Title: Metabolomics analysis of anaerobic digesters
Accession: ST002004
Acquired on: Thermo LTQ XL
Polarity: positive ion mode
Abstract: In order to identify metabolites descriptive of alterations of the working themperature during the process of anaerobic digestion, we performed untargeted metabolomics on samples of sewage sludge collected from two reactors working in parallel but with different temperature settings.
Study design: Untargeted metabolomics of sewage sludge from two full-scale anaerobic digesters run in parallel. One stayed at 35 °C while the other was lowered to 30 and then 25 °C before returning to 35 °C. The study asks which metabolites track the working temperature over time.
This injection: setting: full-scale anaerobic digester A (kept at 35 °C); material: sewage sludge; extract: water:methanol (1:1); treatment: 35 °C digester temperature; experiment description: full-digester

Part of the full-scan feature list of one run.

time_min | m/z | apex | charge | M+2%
0.73 | 142.016 | 1.4e4 | - | -
0.73 | 467.332 | 1.2e4 | - | -
0.73 | 279.216 | 1.2e4 | - | -
0.75 | 224.185 | 3.5e4 | - | -
0.75 | 208.154 | 3.2e4 | - | -
0.75 | 438.379 | 3.2e4 | - | -
0.75 | 159.043 | 2.7e4 | - | -
0.75 | 266.196 | 2.1e4 | - | -
0.75 | 271.151 | 2.0e4 | - | -
0.75 | 200.164 | 1.6e4 | - | -
0.75 | 243.170 | 1.2e4 | - | -
0.75 | 482.367 | 1.2e4 | - | -
0.76 | 64.015 | 2.7e5 | - | -
0.76 | 144.982 | 1.7e5 | 1 | 32
0.76 | 231.159 | 1.3e5 | 1 | -
0.76 | 382.280 | 9.4e4 | 1 | -
0.76 | 324.238 | 9.0e4 | - | -
0.76 | 440.321 | 6.9e4 | 1 | -
0.76 | 498.363 | 6.9e4 | 1 | -
0.76 | 115.075 | 6.1e4 | - | -
0.76 | 249.169 | 5.3e4 | - | -
0.76 | 424.363 | 2.2e4 | - | -
0.76 | 227.164 | 1.8e4 | - | -
0.76 | 289.201 | 1.7e4 | - | -
0.76 | 173.117 | 1.6e4 | - | -
0.76 | 540.410 | 1.4e4 | - | -
0.76 | 211.133 | 9.0e3 | - | -
0.78 | 496.420 | 2.0e4 | - | -
0.79 | 193.143 | 2.6e5 | - | -
0.79 | 442.337 | 1.7e5 | - | -
0.79 | 384.296 | 1.2e5 | - | -
0.79 | 273.167 | 7.3e4 | - | -
0.79 | 331.209 | 5.4e4 | - | -
0.79 | 526.431 | 5.1e4 | - | -
0.81 | 614.446 | 1.3e5 | 1 | 26
0.81 | 556.405 | 1.2e5 | 2 | -
0.81 | 643.469 | 6.7e4 | 2 | -
0.81 | 114.091 | 5.8e4 | - | -
0.81 | 672.490 | 5.1e4 | 1 | -
0.81 | 244.190 | 4.4e4 | - | -
0.81 | 408.332 | 4.3e4 | - | -
0.81 | 520.376 | 3.7e4 | - | -
0.81 | 668.468 | 3.5e4 | - | -
0.81 | 516.375 | 3.4e4 | - | -
0.81 | 458.333 | 3.4e4 | - | -
0.81 | 542.389 | 3.0e4 | - | -
0.81 | 730.530 | 3.0e4 | - | -
0.81 | 747.532 | 2.9e4 | - | -
0.81 | 400.290 | 2.9e4 | - | -
0.81 | 311.221 | 2.7e4 | - | -
0.81 | 223.154 | 2.4e4 | - | -
0.81 | 289.162 | 1.7e4 | - | -
0.81 | 347.204 | 1.7e4 | - | -
0.81 | 572.399 | 1.5e4 | - | -
0.81 | 271.190 | 1.4e4 | - | -
0.81 | 387.235 | 1.2e4 | - | -
0.82 | 258.242 | 3.4e5 | 1 | -
0.82 | 272.258 | 1.2e5 | 1 | -
0.82 | 585.426 | 1.1e5 | 2 | -
0.82 | 527.383 | 7.7e4 | - | -
0.82 | 286.274 | 6.0e4 | - | -
0.82 | 288.253 | 5.5e4 | - | -
0.82 | 324.070 | 5.4e4 | - | -
0.82 | 485.356 | 3.6e4 | - | -
0.82 | 114.091 | 3.6e4 | - | -
0.82 | 268.097 | 3.4e4 | - | -
0.82 | 609.436 | 2.8e4 | - | -
0.82 | 529.381 | 2.6e4 | - | -
0.82 | 578.419 | 2.6e4 | - | -
0.82 | 667.475 | 2.2e4 | - | -
0.82 | 559.391 | 2.2e4 | - | -
0.82 | 639.446 | 2.0e4 | - | -
0.82 | 66.150 | 2.0e4 | - | -
0.82 | 600.430 | 1.8e4 | - | -
0.82 | 588.413 | 1.8e4 | - | -
0.82 | 528.373 | 1.3e4 | - | -
0.84 | 406.202 | 2.1e5 | 1 | -
0.84 | 290.268 | 1.9e5 | - | -
0.84 | 308.095 | 1.6e4 | - | -
0.85 | 101.071 | 1.2e4 | - | -
0.85 | 372.259 | 1.1e4 | - | -
0.87 | 123.091 | 7.0e4 | - | -
0.87 | 165.109 | 2.5e4 | - | -
0.87 | 209.138 | 1.4e4 | - | -
0.87 | 304.299 | 8.8e3 | - | -
0.88 | 358.367 | 2.6e4 | - | -
0.90 | 124.086 | 2.4e4 | - | -
0.90 | 118.086 | 2.2e4 | - | -
0.91 | 227.175 | 3.7e4 | - | -
0.91 | 356.352 | 1.3e4 | - | -
0.94 | 130.159 | 2.2e5 | - | -
0.94 | 330.336 | 2.3e4 | - | -
0.94 | 328.321 | 1.1e4 | - | -
0.94 | 59.061 | 9.1e3 | - | -
0.94 | 237.169 | 8.2e3 | - | -
0.96 | 64.015 | 1.9e5 | - | -
0.97 | 246.206 | 9.9e3 | - | -
0.99 | 74.096 | 1.6e5 | - | -
0.99 | 287.116 | 5.0e4 | - | -
0.99 | 101.071 | 1.1e4 | - | -
1.00 | 316.211 | 1.0e4 | - | -
1.02 | 105.090 | 1.4e4 | - | -
1.02 | 324.238 | 1.1e4 | - | -
1.02 | 289.040 | 1.1e4 | - | -
1.02 | 71.037 | 9.9e3 | - | -
1.02 | 286.107 | 8.9e3 | - | -
1.02 | 195.087 | 8.8e3 | - | -
1.03 | 268.097 | 1.1e4 | - | -
1.06 | 217.104 | 5.7e4 | - | -
1.06 | 83.060 | 4.7e4 | - | -
1.06 | 123.092 | 1.5e4 | - | -
1.08 | 88.063 | 1.9e4 | - | -
1.10 | 177.043 | 2.9e5 | - | -
1.10 | 179.040 | 2.8e5 | - | -
1.10 | 141.066 | 1.3e4 | - | -
1.10 | 194.070 | 9.1e3 | - | -
1.13 | 286.118 | 9.1e3 | - | -
1.13 | 89.059 | 8.3e3 | - | -
1.14 | 88.075 | 1.8e5 | - | -
1.16 | 223.154 | 9.1e3 | - | -
1.16 | 127.050 | 8.7e3 | - | -
1.19 | 60.044 | 1.0e5 | - | -
1.23 | 114.091 | 1.9e4 | - | -
1.23 | 328.196 | 8.9e3 | - | -
1.26 | 64.015 | 1.8e5 | - | -
1.26 | 144.982 | 1.3e4 | - | -
1.28 | 306.263 | 1.9e4 | - | -
1.29 | 164.110 | 1.8e5 | - | -
1.31 | 79.989 | 1.3e5 | - | -
1.32 | 88.075 | 1.9e5 | - | -
1.32 | 173.078 | 1.5e4 | - | -
1.32 | 377.326 | 9.3e3 | - | -
1.32 | 714.063 | 9.2e3 | - | -
1.32 | 82.052 | 9.1e3 | - | -
1.35 | 151.096 | 1.5e5 | 1 | -
1.35 | 212.149 | 6.0e4 | - | -
1.35 | 168.122 | 5.7e4 | - | -
1.35 | 124.087 | 1.2e4 | - | -
1.37 | 123.092 | 1.3e4 | - | -
1.38 | 59.060 | 2.1e5 | - | -
1.41 | 215.088 | 2.2e4 | - | -
1.41 | 89.059 | 8.4e3 | - | -
1.45 | 175.096 | 1.8e5 | - | -
1.45 | 144.138 | 1.2e4 | - | -
1.45 | 81.044 | 8.9e3 | - | -
1.48 | 59.060 | 2.2e5 | - | -
1.48 | 79.989 | 1.2e5 | - | -
1.48 | 210.133 | 7.8e4 | - | -
1.49 | 496.420 | 8.7e3 | - | -
1.52 | 179.040 | 1.6e5 | - | -
1.52 | 81.044 | 1.2e4 | - | -
1.52 | 208.117 | 9.8e3 | - | -
1.54 | 177.043 | 1.8e5 | - | -
1.54 | 131.070 | 8.3e3 | - | -
1.57 | 64.015 | 2.0e5 | - | -
1.60 | 166.107 | 1.4e4 | - | -
1.60 | 245.076 | 8.3e3 | - | -
1.61 | 193.106 | 2.0e4 | - | -
1.61 | 195.125 | 1.1e4 | - | -
1.63 | 59.060 | 2.0e5 | - | -
1.64 | 287.116 | 2.1e4 | - | -
1.66 | 713.066 | 1.7e5 | - | -
1.66 | 711.069 | 1.5e5 | - | -
1.66 | 715.063 | 1.3e5 | 1 | 58
1.66 | 709.072 | 6.9e4 | - | -
1.66 | 181.037 | 6.6e4 | - | -
1.66 | 285.046 | 5.1e4 | - | -
1.66 | 338.050 | 4.8e4 | - | -
1.66 | 159.043 | 4.2e4 | - | -
1.66 | 719.057 | 3.0e4 | - | -
1.66 | 283.049 | 2.9e4 | - | -
1.66 | 336.053 | 2.3e4 | - | -
1.66 | 342.044 | 1.8e4 | - | -
1.66 | 289.041 | 1.3e4 | - | -
1.66 | 141.066 | 1.2e4 | - | -
1.66 | 105.090 | 1.2e4 | - | -
1.66 | 721.056 | 1.1e4 | - | -
1.66 | 90.060 | 1.0e4 | - | -
1.67 | 88.063 | 2.5e4 | - | -
1.67 | 232.043 | 1.5e4 | - | -
1.67 | 468.388 | 9.2e3 | - | -
1.67 | 71.037 | 8.6e3 | - | -
1.73 | 122.096 | 9.1e3 | - | -
1.73 | 143.063 | 8.4e3 | - | -
1.77 | 146.980 | 1.6e4 | - | -
1.77 | 158.153 | 9.9e3 | - | -
1.78 | 176.099 | 9.8e3 | - | -
1.83 | 79.989 | 1.7e5 | - | -
1.83 | 114.091 | 1.9e4 | - | -
1.86 | 59.060 | 2.4e5 | - | -
1.86 | 64.015 | 2.1e5 | - | -
1.86 | 60.044 | 1.9e5 | - | -
1.92 | 60.044 | 2.0e5 | - | -
1.92 | 144.981 | 3.8e4 | - | -
1.92 | 458.346 | 1.1e4 | - | -
1.98 | 60.044 | 2.4e5 | - | -
1.98 | 64.015 | 2.4e5 | - | -
1.98 | 302.305 | 1.2e4 | - | -
1.99 | 83.060 | 1.5e4 | - | -
2.01 | 240.152 | 2.1e4 | - | -
